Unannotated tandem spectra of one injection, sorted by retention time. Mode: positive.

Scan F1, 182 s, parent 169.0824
(96.092 111), (98.965 105), (106.041 85), (109.059 70), (123.119 75), (126.075 86), (133.105 75), (151.083 71), (152.110 103), (155.983 63), (165.007 76), (169.086 1000)

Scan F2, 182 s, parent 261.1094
(83.056 25), (95.081 28), (97.065 41), (101.054 34), (125.092 44), (140.116 28), (145.987 27), (183.104 48), (195.105 25), (197.105 28), (203.057 41), (221.071 26), (221.121 34), (225.113 26), (225.150 50), (227.123 152), (229.078 32), (234.018 28), (239.163 51), (245.131 64), (250.096 33), (261.110 1000)

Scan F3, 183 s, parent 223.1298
(125.096 43), (129.996 51), (137.094 50), (143.088 39), (161.055 39), (162.067 51), (163.106 71), (165.052 43), (179.139 50), (181.121 33), (182.982 41), (189.102 54), (207.098 62), (207.139 76), (223.130 1000)

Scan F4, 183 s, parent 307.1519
(89.035 22), (105.033 19), (117.055 17), (138.048 22), (149.106 18), (175.065 17), (179.082 17), (207.128 17), (229.050 23), (255.811 19), (269.084 17), (269.113 20), (272.168 16), (273.153 19), (285.040 17), (289.128 21), (291.126 43), (291.196 16), (297.101 16), (303.122 18), (305.132 55), (307.152 1000)

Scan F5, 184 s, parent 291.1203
(99.104 47), (147.069 41), (149.061 39), (160.972 41), (165.086 32), (167.102 33), (181.061 66), (187.113 45), (192.101 45), (225.072 29), (230.115 23), (233.151 51), (249.071 30), (269.046 61), (273.050 24), (273.109 42), (275.099 24), (281.105 41), (287.070 27), (289.067 42), (289.104 58), (291.121 1000)

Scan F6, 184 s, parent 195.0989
(76.093 102), (91.052 79), (101.053 85), (132.055 104), (133.115 28), (162.009 83), (168.097 73), (177.053 70), (179.053 117), (195.099 1000)

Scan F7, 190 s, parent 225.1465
(123.116 19), (127.090 27), (139.104 31), (151.112 33), (163.118 54), (181.120 25), (191.131 37), (206.131 32), (207.086 46), (207.136 81), (209.164 44), (225.144 1000)

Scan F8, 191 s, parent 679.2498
(185.126 40), (253.165 36), (255.220 35), (275.081 41), (307.126 36), (335.156 38), (335.186 37), (336.171 54), (337.016 35), (337.101 508), (337.181 34), (338.107 140), (339.131 42), (351.186 83), (365.135 1000), (365.183 111), (366.139 308), (367.151 136), (368.217 50), (369.188 36), (381.208 34), (391.153 35)

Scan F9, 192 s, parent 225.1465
(93.072 40), (109.107 30), (121.101 89), (137.099 9), (139.069 29), (139.085 35), (139.113 49), (143.071 28), (153.092 51), (160.116 13), (183.107 46), (189.132 41), (207.090 44), (207.139 78), (208.148 40), (209.144 80), (225.145 1000)

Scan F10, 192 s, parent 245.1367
(95.057 733), (97.062 423), (121.101 500), (125.101 285), (135.116 431), (163.059 302), (163.103 1000), (173.094 802), (173.120 388), (182.132 397), (183.139 647), (185.110 526), (190.095 440), (191.105 457), (199.059 414), (209.102 379), (209.184 276), (210.113 457), (215.056 466), (226.115 500), (227.094 371), (227.117 561)

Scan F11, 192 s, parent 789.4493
(121.067 118), (125.059 105), (132.086 98), (149.061 123), (151.075 240), (157.101 117), (158.110 98), (160.110 98), (161.098 99), (185.080 160), (215.118 101), (221.122 202), (249.080 125), (267.148 113), (295.093 129), (307.175 125), (351.187 113), (354.126 105), (381.167 113), (445.240 120), (499.208 172), (789.443 1000)

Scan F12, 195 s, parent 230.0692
(104.926 52), (105.032 1000), (106.014 53), (106.038 191), (145.011 116), (149.056 407), (150.063 458), (160.990 333), (166.000 47), (179.003 127), (181.038 82), (197.011 324), (206.021 66), (207.038 68), (211.099 57), (212.106 169), (213.091 59), (215.022 613), (216.028 83), (219.936 47), (225.061 117), (230.066 780)

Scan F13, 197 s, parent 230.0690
(99.082 97), (105.033 1000), (106.041 99), (145.019 221), (149.056 127), (150.061 315), (152.111 66), (160.985 258), (161.996 124), (163.028 120), (178.975 83), (179.001 259), (181.047 82), (196.974 72), (197.003 419), (202.013 84), (207.058 124), (212.072 113), (212.104 285), (215.021 604), (216.023 92), (230.069 470)

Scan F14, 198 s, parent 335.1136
(105.034 557), (106.034 86), (145.018 89), (150.065 100), (160.986 101), (179.003 111), (181.034 94), (197.016 187), (207.057 238), (214.993 86), (215.018 203), (225.049 146), (230.073 1000), (233.044 101), (249.037 236), (250.048 95), (267.056 224), (283.025 81), (285.050 284), (285.062 285), (295.045 99), (333.197 104)

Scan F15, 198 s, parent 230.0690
(105.005 132), (105.034 815), (106.038 109), (108.049 145), (145.021 109), (149.056 204), (150.063 498), (160.991 360), (163.033 96), (180.016 87), (181.041 102), (194.157 143), (197.008 306), (203.033 121), (203.120 98), (207.043 125), (212.093 151), (213.081 102), (214.965 96), (215.021 1000), (216.034 189), (228.161 111)

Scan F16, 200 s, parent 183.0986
(105.038 48), (105.074 62), (113.057 38), (122.099 43), (123.113 53), (130.984 33), (137.080 36), (137.132 15), (141.094 53), (159.963 81), (165.093 89), (179.093 28), (183.100 1000)

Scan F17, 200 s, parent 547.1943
(233.078 141), (335.183 25), (337.013 26), (337.104 1000), (337.156 40), (338.108 176), (339.119 68)

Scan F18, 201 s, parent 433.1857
(150.038 41), (163.080 43), (169.048 40), (177.021 55), (179.074 60), (181.082 44), (209.080 79), (212.109 44), (217.061 43), (223.099 158), (223.129 183), (225.093 40), (227.132 88), (233.023 112), (233.079 1000), (234.078 63), (267.064 41), (317.154 45), (359.101 42), (414.258 40), (431.138 67), (433.191 89)

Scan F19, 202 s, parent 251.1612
(105.067 50), (137.081 127), (139.041 121), (151.003 142), (163.028 145), (173.128 156), (207.144 91), (211.103 115), (215.062 127), (215.144 168), (224.210 192), (231.017 106), (232.128 103), (233.159 147), (235.090 180), (235.156 139), (251.159 1000)

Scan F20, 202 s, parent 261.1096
(100.999 568), (123.060 495), (123.117 739), (163.060 568), (183.101 351), (185.119 324), (187.125 568), (193.163 369), (199.033 523), (201.111 450), (201.168 306), (205.123 432), (205.147 396), (208.148 324), (209.101 369), (216.101 270), (225.145 333), (229.083 513), (237.024 622), (242.181 685), (243.138 928), (259.093 1000)

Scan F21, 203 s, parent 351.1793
(155.026 65), (181.081 37), (181.129 40), (185.027 37), (209.074 46), (213.095 39), (235.013 51), (235.093 451), (269.157 41), (274.836 45), (277.103 68), (293.124 64), (293.141 89), (307.146 80), (333.207 46), (335.124 41), (337.156 37), (349.077 57), (349.133 151), (349.160 154), (349.194 165), (351.177 1000)

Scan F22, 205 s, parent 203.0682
(87.035 85), (105.038 77), (117.086 30), (143.112 78), (149.106 87), (152.061 107), (152.111 43), (155.958 62), (160.994 47), (179.003 68), (195.064 105), (203.065 1000)

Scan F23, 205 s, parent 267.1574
(107.051 50), (114.069 57), (116.996 65), (165.128 46), (179.077 71), (181.867 57), (191.113 52), (202.049 69), (203.099 61), (221.076 41), (233.144 54), (243.006 42), (245.002 52), (245.102 64), (248.096 46), (248.137 61), (249.137 81), (250.105 50), (250.146 50), (255.096 51), (265.133 42), (267.154 1000)

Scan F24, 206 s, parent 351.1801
(149.097 47), (167.074 55), (197.120 59), (207.133 58), (209.073 76), (235.092 198), (237.116 55), (257.160 41), (263.187 43), (271.211 51), (291.111 48), (293.136 67), (295.071 54), (303.106 51), (305.148 49), (307.135 121), (333.199 63), (348.267 43), (349.065 66), (349.162 292), (349.192 330), (351.181 1000)

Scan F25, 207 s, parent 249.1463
(81.025 60), (91.056 68), (105.019 52), (115.111 58), (129.028 38), (129.054 212), (131.089 47), (145.031 32), (173.094 75), (181.051 34), (191.022 46), (193.082 42), (207.102 39), (215.114 74), (216.072 75), (229.084 47), (229.160 44), (232.982 59), (233.077 50), (233.165 47), (241.038 40), (249.145 1000)

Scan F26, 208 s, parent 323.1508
(100.986 403), (135.076 290), (141.018 324), (149.059 472), (197.015 318), (215.128 301), (241.138 330), (247.161 312), (248.170 296), (252.019 284), (265.259 585), (267.151 307), (273.042 301), (273.168 398), (277.126 307), (281.101 312), (283.037 449), (304.111 466), (305.166 296), (307.186 335), (321.135 773), (321.166 1000)

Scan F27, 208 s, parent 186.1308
(97.047 308), (98.103 135), (99.080 397), (127.068 410), (127.108 352), (145.062 314), (161.968 397), (163.115 1000), (169.076 365), (181.086 327), (181.127 737)

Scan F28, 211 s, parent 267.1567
(95.090 45), (105.037 37), (113.055 29), (123.080 48), (135.075 35), (141.083 30), (145.084 32), (175.114 32), (194.087 28), (197.016 41), (197.057 28), (203.144 33), (204.098 40), (207.131 34), (233.080 30), (243.054 29), (245.044 80), (249.141 63), (250.143 76), (251.140 30), (265.137 45), (267.155 1000)

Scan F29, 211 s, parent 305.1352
(105.028 74), (138.125 51), (167.088 70), (181.043 85), (187.119 58), (190.125 56), (193.081 52), (212.047 92), (222.222 58), (240.050 59), (242.123 51), (255.052 46), (259.215 94), (283.021 102), (283.053 59), (285.214 48), (287.165 64), (289.141 56), (290.089 57), (297.065 64), (303.122 117), (305.135 1000)

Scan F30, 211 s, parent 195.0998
(107.064 47), (125.025 108), (135.009 123), (137.098 157), (149.018 88), (150.139 118), (154.967 91), (159.121 81), (177.089 86), (177.128 169), (185.006 137), (191.993 118), (195.096 1000)

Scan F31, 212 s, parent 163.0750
(89.056 158), (105.033 366), (163.072 1000)

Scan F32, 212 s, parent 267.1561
(121.107 42), (122.986 39), (127.038 44), (141.062 40), (151.074 116), (163.112 59), (167.105 36), (170.040 42), (183.105 40), (197.014 49), (208.234 33), (214.115 35), (219.041 33), (219.133 78), (221.156 61), (230.077 63), (233.161 52), (239.004 54), (249.040 43), (249.133 67), (265.083 33), (267.154 1000)

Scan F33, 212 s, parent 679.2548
(131.053 45), (131.085 63), (141.075 67), (181.093 45), (183.116 51), (264.124 44), (335.180 76), (337.026 48), (337.102 524), (338.105 194), (339.103 69), (349.169 56), (351.139 45), (351.197 70), (363.179 156), (365.135 1000), (365.189 88), (366.138 236), (367.143 63), (367.215 57), (368.219 49), (407.185 59)

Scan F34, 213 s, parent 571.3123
(124.084 262), (133.086 957), (175.090 253), (177.112 832), (178.120 241), (210.112 250), (211.086 247), (221.148 235), (243.124 206), (254.142 218), (261.107 233), (313.149 192), (333.186 250), (338.116 192), (346.248 288), (363.165 227), (365.136 1000), (365.195 247), (454.309 253), (539.299 209), (569.167 203), (569.330 215)

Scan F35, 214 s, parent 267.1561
(127.078 38), (137.091 50), (139.074 45), (145.103 40), (163.025 46), (187.091 44), (189.122 37), (203.132 38), (207.104 38), (207.130 41), (211.147 38), (217.040 64), (221.141 37), (229.082 37), (231.091 39), (235.065 36), (245.034 38), (247.143 54), (249.160 41), (252.936 43), (265.145 48), (267.154 1000)

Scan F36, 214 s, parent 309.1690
(105.035 139), (105.071 120), (125.101 136), (132.047 122), (137.092 171), (164.127 145), (165.131 108), (167.066 134), (191.062 108), (205.120 108), (215.005 122), (238.998 126), (249.173 110), (250.085 155), (278.137 151), (280.110 122), (282.110 110), (291.194 141), (307.111 183), (307.153 210), (307.190 385), (309.172 1000)

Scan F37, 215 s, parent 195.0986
(119.088 1000), (121.064 659), (133.096 703), (135.115 791), (148.810 747), (151.110 286), (177.139 659)

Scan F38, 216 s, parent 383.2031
(95.089 329), (109.102 468), (115.058 376), (123.043 358), (127.115 358), (164.075 353), (167.053 462), (167.071 329), (180.082 428), (193.080 341), (195.070 335), (223.131 416), (265.147 393), (314.198 358), (347.189 393), (361.240 347), (364.179 387), (365.208 780), (367.219 335), (381.130 381), (381.176 619), (381.222 1000)

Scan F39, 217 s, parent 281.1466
(97.073 138), (107.049 242), (109.078 114), (125.092 144), (135.116 134), (163.075 116), (165.067 142), (179.021 136), (189.125 130), (197.061 296), (211.079 1000), (212.066 140), (221.113 144), (224.077 140), (225.089 124), (235.152 134), (239.109 124), (247.242 124), (259.096 154), (263.149 154), (263.203 156), (265.257 154)

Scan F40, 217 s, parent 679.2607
(182.104 30), (183.118 45), (219.131 33), (269.077 24), (289.177 32), (324.183 27), (335.133 30), (335.200 25), (336.190 28), (337.102 427), (338.090 38), (349.071 33), (351.203 35), (363.185 39), (365.056 51), (365.134 1000), (365.187 94), (366.139 240), (367.125 36), (367.204 36), (368.117 25), (632.211 31)

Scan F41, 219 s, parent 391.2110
(161.058 53), (167.059 35), (181.045 37), (213.128 40), (227.088 36), (233.076 34), (234.083 41), (235.037 41), (251.124 50), (268.082 36), (268.170 38), (271.126 39), (329.176 39), (333.154 42), (341.095 45), (347.180 34), (373.197 57), (375.201 38), (389.141 47), (389.192 131), (389.248 439), (391.209 1000)

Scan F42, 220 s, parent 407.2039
(163.123 51), (171.116 52), (179.997 59), (192.087 51), (221.135 77), (227.119 48), (233.079 53), (233.113 53), (234.116 49), (245.126 56), (249.111 86), (251.125 233), (276.124 49), (289.140 113), (291.116 79), (293.135 69), (389.063 68), (389.113 50), (391.215 59), (405.143 48), (405.187 250), (407.201 1000)

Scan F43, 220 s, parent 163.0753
(91.057 117), (105.031 310), (131.056 59), (144.090 50), (145.075 112), (145.103 64), (163.073 1000)

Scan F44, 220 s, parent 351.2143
(136.086 80), (153.052 71), (154.103 119), (193.123 212), (199.016 71), (211.105 84), (211.131 263), (214.120 115), (223.177 101), (227.062 97), (249.031 109), (249.136 93), (251.121 93), (251.148 81), (273.077 87), (283.012 87), (308.180 80), (316.215 91), (333.199 91), (349.163 463), (349.195 708), (351.209 1000)

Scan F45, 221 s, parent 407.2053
(93.071 61), (99.041 62), (137.089 75), (167.064 64), (176.085 64), (199.158 68), (227.057 88), (249.144 73), (251.121 466), (252.131 128), (255.067 63), (263.130 76), (271.096 63), (331.156 76), (335.171 75), (345.204 73), (389.188 103), (389.213 73), (391.183 101), (405.176 210), (405.219 259), (407.210 1000)

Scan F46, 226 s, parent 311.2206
(94.071 264), (111.063 328), (123.081 315), (125.094 238), (127.113 596), (129.056 247), (160.114 349), (169.127 289), (189.133 306), (193.154 413), (203.108 392), (209.110 634), (211.139 621), (211.170 940), (212.170 272), (233.189 392), (239.102 264), (275.206 519), (293.215 928), (294.227 408), (295.193 1000), (309.162 587)

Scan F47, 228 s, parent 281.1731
(93.065 145), (127.110 314), (139.071 157), (154.097 152), (155.107 375), (177.093 363), (178.091 140), (183.080 142), (196.107 167), (197.133 184), (205.071 140), (215.042 150), (217.155 140), (221.103 196), (227.028 172), (245.155 145), (247.080 145), (263.165 277), (265.098 145), (265.241 174), (266.112 186), (281.169 1000)

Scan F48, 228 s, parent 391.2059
(99.045 180), (110.070 144), (139.041 166), (149.004 171), (149.056 139), (150.032 252), (165.124 127), (177.106 171), (181.081 125), (191.054 151), (202.119 168), (233.084 240), (235.105 130), (237.034 142), (275.120 127), (279.148 130), (291.176 142), (348.212 142), (373.214 209), (389.203 411), (389.250 272), (391.209 1000)

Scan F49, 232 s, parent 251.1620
(97.067 28), (98.978 20), (119.051 29), (126.045 45), (164.109 32), (193.041 34), (193.122 32), (201.074 32), (217.042 23), (217.165 38), (219.093 24), (233.152 24), (234.222 41), (235.193 31), (251.162 1000)

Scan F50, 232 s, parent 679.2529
(119.083 26), (157.078 27), (162.107 27), (201.123 30), (219.140 46), (263.129 33), (307.193 36), (335.170 79), (335.218 29), (337.020 33), (337.103 429), (337.197 26), (338.104 70), (340.121 32), (349.207 33), (351.214 79), (352.215 40), (365.135 1000), (365.188 46), (366.070 41), (366.137 213), (367.205 28)

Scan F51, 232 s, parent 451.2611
(139.081 81), (169.022 93), (172.121 88), (181.084 88), (183.099 108), (184.975 80), (189.081 93), (191.102 80), (226.091 103), (229.148 137), (233.087 102), (275.152 108), (285.078 106), (297.111 88), (387.241 84), (391.174 82), (394.339 82), (413.162 80), (449.145 117), (449.222 385), (449.301 158), (451.267 1000)

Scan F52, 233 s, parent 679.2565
(141.091 39), (194.122 41), (227.148 39), (237.126 38), (243.103 51), (251.111 41), (281.073 41), (335.180 70), (337.104 505), (337.159 37), (337.182 37), (338.110 70), (349.181 35), (353.193 34), (357.241 47), (363.175 69), (365.077 68), (365.135 1000), (365.194 78), (366.138 168), (367.161 35), (375.231 37)

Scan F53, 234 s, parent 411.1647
(93.059 60), (131.085 63), (156.067 60), (183.104 47), (207.104 63), (210.044 49), (235.134 57), (260.152 45), (291.120 175), (293.214 55), (296.163 55), (311.146 52), (335.214 52), (351.122 101), (351.149 102), (352.052 53), (352.130 80), (395.292 51), (409.131 50), (409.198 95), (409.233 136), (411.168 1000)

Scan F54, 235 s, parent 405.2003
(105.033 118), (149.047 92), (151.078 133), (164.077 119), (179.140 102), (187.096 183), (217.138 176), (227.132 329), (233.081 262), (234.055 105), (240.095 99), (243.146 92), (249.106 154), (301.094 121), (328.124 91), (367.262 121), (385.215 208), (385.248 161), (386.230 96), (387.205 97), (403.155 99), (405.197 1000)

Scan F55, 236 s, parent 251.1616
(125.098 130), (133.063 106), (175.150 192), (191.064 96), (207.179 80), (221.046 122), (223.082 62), (229.005 100), (233.154 148), (239.084 60), (240.092 130), (246.127 82), (249.117 88), (251.164 1000)

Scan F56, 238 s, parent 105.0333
(104.063 39), (105.017 154), (105.034 1000), (105.068 167)

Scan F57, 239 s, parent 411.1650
(125.091 290), (127.078 304), (153.073 272), (165.090 382), (183.115 223), (201.103 247), (203.110 205), (253.178 300), (285.140 226), (291.115 392), (294.175 226), (328.054 240), (351.132 318), (352.138 300), (365.233 209), (393.258 329), (395.197 247), (395.252 233), (409.083 240), (409.186 746), (409.225 1000), (409.246 831)

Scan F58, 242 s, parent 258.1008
(105.033 825), (106.034 294), (160.988 299), (163.077 633), (164.044 154), (164.071 408), (171.032 95), (173.047 85), (175.010 103), (178.978 114), (178.999 218), (196.986 81), (197.012 529), (198.022 110), (205.081 79), (209.070 121), (211.038 81), (215.021 986), (216.018 112), (233.035 85), (240.139 133), (258.103 1000)

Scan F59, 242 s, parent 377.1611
(105.034 222), (106.040 42), (107.085 44), (149.060 56), (149.095 36), (160.987 276), (179.004 108), (191.068 34), (197.003 181), (209.058 45), (211.027 60), (214.976 35), (215.025 167), (216.024 40), (237.042 50), (249.095 90), (250.112 35), (258.100 1000), (276.947 38), (295.080 305), (313.095 260), (314.094 38)

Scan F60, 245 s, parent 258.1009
(105.031 321), (106.038 152), (112.994 116), (117.093 231), (152.058 123), (160.991 239), (163.076 629), (164.079 304), (165.134 121), (165.975 109), (178.103 108), (196.972 226), (197.011 256), (197.087 299), (198.090 121), (209.050 174), (209.079 108), (215.018 586), (235.044 109), (240.124 243), (241.144 121), (258.101 1000)

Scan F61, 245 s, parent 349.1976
(105.017 73), (107.081 73), (110.100 75), (123.079 62), (139.078 65), (141.049 58), (149.060 91), (163.078 78), (191.148 57), (193.104 71), (202.033 83), (209.066 71), (223.146 56), (232.082 69), (233.114 58), (244.081 86), (254.180 59), (299.069 59), (304.259 73), (311.222 71), (347.194 80), (349.193 1000)

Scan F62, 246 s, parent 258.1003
(103.098 94), (105.028 206), (115.041 95), (117.091 291), (118.091 100), (160.990 274), (163.073 366), (164.078 395), (165.076 165), (179.005 354), (191.060 301), (192.062 120), (197.009 675), (197.078 102), (209.066 101), (214.978 129), (215.021 1000), (239.131 277), (240.134 320), (241.116 108), (255.052 146), (258.098 845)

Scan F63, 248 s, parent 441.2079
(97.063 377), (111.045 435), (113.060 396), (179.009 429), (183.094 325), (214.156 390), (225.151 442), (233.058 370), (233.084 1000), (243.063 292), (261.110 851), (265.146 422), (267.165 539), (292.999 292), (295.086 325), (322.150 325), (399.026 292), (411.141 344), (421.085 318), (422.260 305), (424.063 338), (439.234 663)

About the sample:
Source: Homo sapiens
Mass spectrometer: maXis
Preparation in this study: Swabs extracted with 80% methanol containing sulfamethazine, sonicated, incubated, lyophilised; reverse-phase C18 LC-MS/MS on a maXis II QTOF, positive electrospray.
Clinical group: deceased
Method: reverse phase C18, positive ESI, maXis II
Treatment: decomposition of donor body outdoors
Extract: 80% methanol
Material: skin swab
Project: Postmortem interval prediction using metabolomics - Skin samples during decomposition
